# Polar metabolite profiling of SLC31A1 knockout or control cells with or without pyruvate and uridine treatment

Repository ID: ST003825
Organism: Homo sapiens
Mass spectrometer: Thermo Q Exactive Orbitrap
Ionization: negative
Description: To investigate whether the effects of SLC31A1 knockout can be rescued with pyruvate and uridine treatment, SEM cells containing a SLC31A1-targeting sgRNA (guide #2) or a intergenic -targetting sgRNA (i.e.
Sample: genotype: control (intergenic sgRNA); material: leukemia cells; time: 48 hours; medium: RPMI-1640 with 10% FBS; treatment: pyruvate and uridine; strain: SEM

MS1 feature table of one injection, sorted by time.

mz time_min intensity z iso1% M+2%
277.145 10.65 1.1e5 - - -
463.074 10.65 9.1e4 - - -
261.966 10.65 9.0e4 - - -
363.057 10.65 8.8e4 - - -
308.981 10.65 8.0e4 - - -
117.019 10.67 1.6e6 - - -
135.035 10.67 1.5e6 - - -
135.023 10.67 6.0e5 - - -
71.014 10.67 3.4e5 - - -
365.085 10.67 3.3e5 - - -
207.025 10.67 2.7e5 - - -
135.074 10.67 2.5e5 - - -
195.051 10.67 2.4e5 - - -
197.996 10.67 2.2e5 - - -
457.996 10.67 1.6e5 - - -
74.001 10.67 1.4e5 - - -
171.139 10.67 1.3e5 - - -
197.009 10.67 1.3e5 - - -
137.024 10.67 1.3e5 - - -
207.093 10.67 1.0e5 - - -
262.029 10.67 8.4e4 - - -
311.062 10.70 9.7e5 - - -
200.998 10.70 1.7e5 - - -
246.023 10.70 1.6e5 - - -
350.042 10.70 1.6e5 - - -
368.009 10.70 1.5e5 - - -
171.103 10.70 1.2e5 - - -
306.052 10.70 9.8e4 - - -
123.056 10.70 8.7e4 - - -
507.100 10.70 8.1e4 - - -
242.176 10.70 7.5e4 - - -
456.993 10.72 7.2e5 - - -
422.963 10.72 2.3e5 - - -
578.960 10.72 1.8e5 - - -
88.988 10.73 1.2e6 - - -
378.037 10.73 8.6e5 - - -
351.038 10.73 6.1e5 - - -
279.053 10.73 4.0e5 - - -
135.040 10.73 2.6e5 - - -
291.036 10.73 1.9e5 - - -
154.003 10.73 1.7e5 - - -
310.989 10.73 1.3e5 - - -
130.014 10.73 1.2e5 - - -
114.020 10.73 1.2e5 - - -
146.046 10.73 1.2e5 - - -
364.072 10.73 1.2e5 - - -
317.052 10.73 1.1e5 - - -
282.522 10.73 8.6e4 - - -
84.009 10.73 8.0e4 - - -
104.035 10.75 1.8e5 - - -
111.020 10.75 1.7e5 - - -
437.006 10.75 1.2e5 - - -
150.002 10.75 9.8e4 - - -
153.946 10.75 9.4e4 - - -
527.069 10.75 8.9e4 - - -
233.155 10.75 8.6e4 - - -
417.042 10.75 8.5e4 - - -
362.041 10.77 6.5e5 - - -
135.025 10.78 8.4e5 - - -
176.020 10.78 1.6e5 - - -
312.065 10.78 1.3e5 - - -
189.021 10.78 1.3e5 - - -
439.091 10.78 1.3e5 - - -
134.047 10.78 1.3e5 - - -
424.055 10.78 1.2e5 - - -
445.062 10.78 1.0e5 - - -
363.068 10.80 6.4e5 - - -
282.020 10.80 5.2e5 - - -
422.993 10.80 2.2e5 - - -
135.046 10.80 1.9e5 - - -
135.013 10.80 1.9e5 - - -
359.990 10.80 1.5e5 - - -
229.035 10.80 1.4e5 - - -
527.958 10.80 1.3e5 1 25 -
263.475 10.80 1.2e5 - - -
153.019 10.80 9.9e4 - - -
443.978 10.80 7.5e4 - - -
117.019 10.83 1.0e6 1 6 -
78.959 10.83 3.6e5 - - -
505.988 10.83 2.5e5 1 12 -
317.015 10.83 1.9e5 - - -
249.025 10.83 1.7e5 - - -
135.047 10.83 1.4e5 - - -
381.038 10.83 1.2e5 - - -
288.976 10.83 1.1e5 - - -
372.004 10.83 9.5e4 - - -
140.035 10.83 9.4e4 - - -
424.964 10.85 1.6e5 1 30 -
611.020 10.85 1.4e5 1 16 -
323.029 10.85 4.0e5 - - -
197.977 10.85 2.7e5 - - -
633.001 10.85 2.2e5 1 19 -
807.002 10.85 2.1e5 - - -
350.976 10.85 8.1e4 - - -
99.009 10.88 9.4e5 - - -
309.047 10.88 7.9e5 1 13 -
87.009 10.88 7.2e5 - - -
461.058 10.88 5.4e5 1 19 6
254.991 10.88 4.4e5 - - -
112.988 10.88 4.0e5 - - -
405.000 10.88 3.8e5 1 10 -
291.084 10.88 2.2e5 - - -
153.990 10.88 1.9e5 - - -
135.056 10.88 1.8e5 - - -
138.002 10.88 1.2e5 - - -
442.975 10.88 1.2e5 - - -
96.009 10.88 1.2e5 - - -
234.062 10.88 1.1e5 - - -
424.977 10.88 9.6e4 - - -
355.052 10.88 9.4e4 - - -
539.125 10.88 9.2e4 - - -
319.067 10.88 8.5e4 - - -
161.036 10.88 8.4e4 - - -
280.023 10.88 8.4e4 - - -
108.045 10.88 7.5e4 - - -
197.912 10.90 9.5e4 - - -
335.074 10.92 4.6e5 1 12 -
88.988 10.93 1.2e6 - - -
362.051 10.93 9.6e5 1 12 -
275.041 10.93 5.5e5 1 18 -
289.115 10.93 1.8e5 - - -
329.052 10.93 1.5e5 - - -
335.990 10.93 1.4e5 - - -
169.014 10.93 1.2e5 - - -
179.020 10.93 1.2e5 - - -
187.098 10.93 7.5e4 - - -
483.043 10.95 2.1e5 - - -
423.070 10.95 1.9e5 - - -
281.052 10.95 2.9e5 1 14 -
299.041 10.95 2.7e5 - - -
431.083 10.95 2.1e5 - - -
391.033 10.95 1.9e5 - - -
477.069 10.95 1.8e5 - - -
570.074 10.95 1.5e5 1 50 -
539.069 10.95 8.8e4 - - -
168.012 10.95 8.0e4 - - -
241.012 10.98 3.4e5 - - -
134.046 10.98 1.3e5 - - -
138.986 10.98 1.0e5 - - -
112.004 10.98 8.9e4 - - -
132.030 10.98 8.2e4 - - -
94.030 10.98 8.0e4 - - -
451.073 11.00 7.1e5 1 20 -
197.996 11.00 2.6e5 - - -
134.988 11.00 2.3e5 - - -
357.047 11.00 2.0e5 - - -
146.046 11.00 1.2e5 - - -
221.030 11.00 1.2e5 - - -
135.045 11.00 9.7e4 - - -
168.984 11.00 9.0e4 - - -
148.033 11.00 8.8e4 - - -
135.014 11.00 7.6e4 - - -
417.068 11.02 1.3e5 - - -
263.041 11.03 3.1e5 - - -
379.088 11.03 2.7e5 - - -
505.084 11.03 1.8e5 - - -
557.082 11.03 1.7e5 - - -
479.105 11.03 1.4e5 - - -
198.061 11.03 1.1e5 - - -
404.027 11.03 9.1e4 - - -
99.020 11.03 8.3e4 - - -
421.042 11.03 7.7e4 - - -
128.035 11.06 1.2e6 1 8 -
303.084 11.06 3.3e5 1 29 -
127.999 11.06 1.7e5 - - -
123.056 11.06 9.5e4 - - -
201.041 11.06 9.1e4 - - -
168.012 11.06 8.8e4 - - -
270.992 11.06 8.7e4 - - -
262.025 11.06 8.4e4 - - -
101.005 11.06 7.7e4 - - -
334.011 11.08 1.3e6 - - -
72.993 11.08 4.0e5 - - -
246.990 11.08 3.5e5 - - -
263.022 11.08 3.1e5 - - -
235.046 11.08 2.2e5 - - -
285.073 11.08 1.4e5 1 10 -
368.977 11.08 1.1e5 - - -
170.010 11.08 1.1e5 - - -
419.084 11.08 9.9e4 - - -
245.994 11.08 9.4e4 - - -
201.004 11.08 9.0e4 - - -
165.067 11.08 8.6e4 - - -
435.114 11.08 7.6e4 - - -
519.100 11.08 7.4e4 - - -
99.009 11.11 7.6e5 - - -
87.009 11.11 5.7e5 - - -
197.996 11.11 2.4e5 - - -
206.031 11.11 1.4e5 - - -
295.031 11.11 1.1e5 - - -
205.035 11.11 8.8e4 - - -
425.073 11.11 8.6e4 - - -
365.018 11.13 1.3e5 - - -
149.009 11.13 8.8e5 - - -
135.025 11.13 4.2e5 - - -
184.986 11.13 2.8e5 - - -
343.031 11.16 3.9e5 - - -
291.017 11.16 3.0e5 1 17 -
135.026 11.16 2.6e5 - - -
118.994 11.16 1.3e5 - - -
290.020 11.16 1.0e5 - - -
239.004 11.16 9.2e4 - - -
134.025 11.16 8.1e4 - - -
441.089 11.16 7.4e4 - - -
106.996 11.18 1.5e6 - - -
108.004 11.18 3.4e5 - - -
265.056 11.18 2.4e5 - - -
83.014 11.18 2.1e5 - - -
154.003 11.18 1.9e5 - - -
135.072 11.18 1.3e5 - - -
322.045 11.18 1.2e5 - - -
115.040 11.18 9.2e4 - - -
172.958 11.18 9.2e4 - - -
541.085 11.20 1.3e5 1 15 -
426.070 11.21 3.4e5 1 12 -
291.053 11.21 1.7e5 - - -
610.036 11.21 1.7e5 - - -
168.981 11.21 1.3e5 - - -
232.010 11.21 1.1e5 - - -
135.038 11.21 1.0e5 - - -
115.076 11.21 9.5e4 - - -
404.015 11.21 9.1e4 - - -
525.053 11.21 9.0e4 - - -
229.035 11.21 8.5e4 - - -
199.008 11.21 7.7e4 - - -
483.044 11.23 3.7e5 1 17 -
112.988 11.23 3.5e5 - - -
197.979 11.23 2.0e5 - - -
119.035 11.23 1.5e5 - - -
395.027 11.23 1.2e5 - - -
495.043 11.23 1.2e5 - - -
439.073 11.23 9.9e4 1 15 -
153.946 11.23 9.3e4 - - -
465.090 11.23 8.1e4 - - -
365.036 11.25 2.1e5 1 21 -
286.029 11.25 9.5e4 - - -
482.047 11.25 9.1e4 - - -
105.019 11.26 1.1e6 - - -
197.996 11.26 3.0e5 - - -
403.015 11.26 2.5e5 - - -
154.003 11.26 1.7e5 - - -
100.987 11.26 1.4e5 - - -
179.020 11.26 1.0e5 - - -
149.046 11.26 9.4e4 - - -
279.036 11.29 1.6e6 1 10 2
285.025 11.29 7.2e5 - - -
305.051 11.29 4.2e5 - - -
198.061 11.29 1.4e5 - - -
337.022 11.31 3.5e5 - - -
439.034 11.31 1.9e5 - - -
128.035 11.31 1.2e6 - - -
87.009 11.31 8.6e5 - - -
193.035 11.31 3.9e5 - - -
197.977 11.31 3.1e5 - - -
336.026 11.31 1.1e5 - - -
241.035 11.31 1.1e5 - - -
115.040 11.31 9.4e4 - - -
643.120 11.31 7.6e4 - - -
144.030 11.31 7.5e4 - - -
424.042 11.33 5.7e5 - - -
381.049 11.34 1.1e6 1 12 -
485.059 11.34 3.4e5 1 14 -
265.020 11.34 3.2e5 - - -
245.030 11.34 2.5e5 - - -
393.048 11.34 1.9e5 - - -
417.052 11.34 1.8e5 - - -
497.059 11.34 1.3e5 - - -
440.999 11.34 9.5e4 - - -
257.982 11.34 9.3e4 - - -
408.059 11.34 9.0e4 - - -
157.014 11.34 8.9e4 - - -
383.065 11.34 7.9e4 - - -
426.058 11.36 5.7e5 - - -
301.020 11.36 2.9e5 1 15 -
380.052 11.36 2.7e5 - - -
365.018 11.36 1.6e5 - - -
338.967 11.36 1.2e5 - - -
137.036 11.36 1.1e5 - - -
188.020 11.36 9.7e4 - - -
84.009 11.36 9.3e4 - - -
439.022 11.36 9.0e4 - - -
165.097 11.36 8.0e4 - - -
484.063 11.36 7.9e4 - - -
381.078 11.38 7.8e4 - - -
100.988 11.39 7.8e5 - - -
441.050 11.39 4.1e5 1 16 -
362.085 11.39 2.7e5 - - -
336.058 11.39 2.5e5 - - -
135.056 11.39 2.2e5 - - -
320.995 11.39 1.4e5 - - -
134.047 11.39 1.4e5 - - -
201.040 11.39 1.2e5 - - -
399.058 11.39 1.2e5 1 13 -
531.032 11.39 8.6e4 - - -
88.978 11.39 8.3e4 - - -
651.078 11.39 7.8e4 1 25 -
304.000 11.41 2.3e5 - - -
443.013 11.41 1.8e5 - - -
467.085 11.41 1.3e5 - - -
461.094 11.41 1.0e5 - - -
306.015 11.41 1.3e6 - - -
304.996 11.41 8.7e5 1 9 -
88.991 11.41 5.5e5 - - -
263.022 11.41 3.7e5 1 13 -
88.966 11.41 3.1e5 - - -
233.011 11.41 2.6e5 - - -
153.991 11.41 2.3e5 - - -
235.027 11.41 2.2e5 - - -
245.011 11.41 2.0e5 - - -
410.991 11.41 1.5e5 1 18 21
186.965 11.41 1.5e5 - - -
418.959 11.41 1.5e5 - - -
197.913 11.41 1.3e5 - - -
148.033 11.41 1.3e5 - - -
292.068 11.41 1.2e5 - - -
130.966 11.41 1.1e5 - - -
323.007 11.41 1.0e5 - - -
345.059 11.41 9.3e4 - - -
283.067 11.41 8.9e4 - - -
164.984 11.41 8.3e4 - - -
397.042 11.41 7.7e4 - - -
298.917 11.44 1.4e6 - - -
128.035 11.44 1.2e6 - - -
87.009 11.44 8.5e5 - - -
128.968 11.44 6.7e5 - - -
290.948 11.44 4.3e5 1 13 18
322.971 11.44 4.0e5 1 12 -
132.995 11.44 2.9e5 - - -
204.980 11.44 2.5e5 - - -
340.982 11.44 2.4e5 - - -
221.939 11.44 2.3e5 - - -
215.056 11.44 2.3e5 - - -
200.953 11.44 2.1e5 - - -
202.941 11.44 1.4e5 - - -
300.914 11.44 1.3e5 - - -
161.026 11.44 1.3e5 - - -
262.025 11.44 9.9e4 - - -
149.954 11.44 9.2e4 - - -
190.036 11.44 9.1e4 - - -
424.054 11.44 8.5e4 - - -
144.946 11.44 8.3e4 - - -
521.058 11.44 8.3e4 - - -
88.986 11.46 5.6e5 - - -
410.103 11.46 2.1e5 - - -
261.006 11.46 1.9e5 - - -
200.965 11.46 1.6e5 - - -
88.965 11.46 1.6e5 - - -
305.063 11.46 1.2e5 - - -
277.018 11.46 1.2e5 - - -
280.983 11.46 7.6e4 - - -
299.917 11.48 9.5e4 - - -
254.991 11.49 2.6e5 - - -
110.970 11.49 2.2e5 - - -
321.008 11.49 2.1e5 - - -
170.009 11.49 9.9e4 - - -
115.040 11.49 8.3e4 - - -
151.051 11.49 8.2e4 - - -
204.999 11.51 1.6e6 1 8 -
409.043 11.51 7.6e5 1 17 4
235.010 11.51 2.3e5 - - -
364.052 11.51 2.2e5 - - -
154.003 11.51 2.0e5 - - -
408.047 11.51 2.0e5 - - -
273.006 11.51 1.9e5 - - -
231.051 11.51 9.6e4 - - -
226.932 11.51 9.4e4 - - -
296.026 11.51 9.0e4 - - -
357.047 11.51 8.9e4 1 35 -
289.001 11.51 8.5e4 - - -
251.077 11.51 7.6e4 - - -
538.085 11.53 1.1e5 1 17 -
203.020 11.54 9.4e5 - - -
155.035 11.54 1.2e5 - - -
187.025 11.57 1.3e5 - - -
166.975 11.57 1.2e5 - - -
118.030 11.57 9.7e4 - - -
363.057 11.57 9.7e4 - - -
588.076 11.57 9.4e4 1 24 -
172.958 11.57 8.6e4 - - -
611.151 11.59 1.2e5 - - -
313.004 11.59 6.6e5 1 8 -
87.009 11.59 6.4e5 - - -
303.036 11.59 3.2e5 - - -
391.033 11.59 3.1e5 - - -
210.972 11.59 2.8e5 - - -
231.015 11.59 2.1e5 - - -
71.014 11.59 2.1e5 - - -
288.950 11.59 1.9e5 1 20 -
269.015 11.59 9.4e4 - - -
123.056 11.59 9.4e4 - - -
204.023 11.59 7.8e4 - - -
112.004 11.59 7.4e4 - - -
617.156 11.62 2.3e5 1 18 -
143.035 11.62 9.1e4 - - -
198.062 11.64 1.1e5 - - -
89.010 11.64 9.5e4 - - -
261.073 11.64 9.1e4 - - -
363.094 11.66 1.8e5 1 22 -
439.054 11.67 5.1e5 1 13 -
425.094 11.67 3.8e5 1 24 -
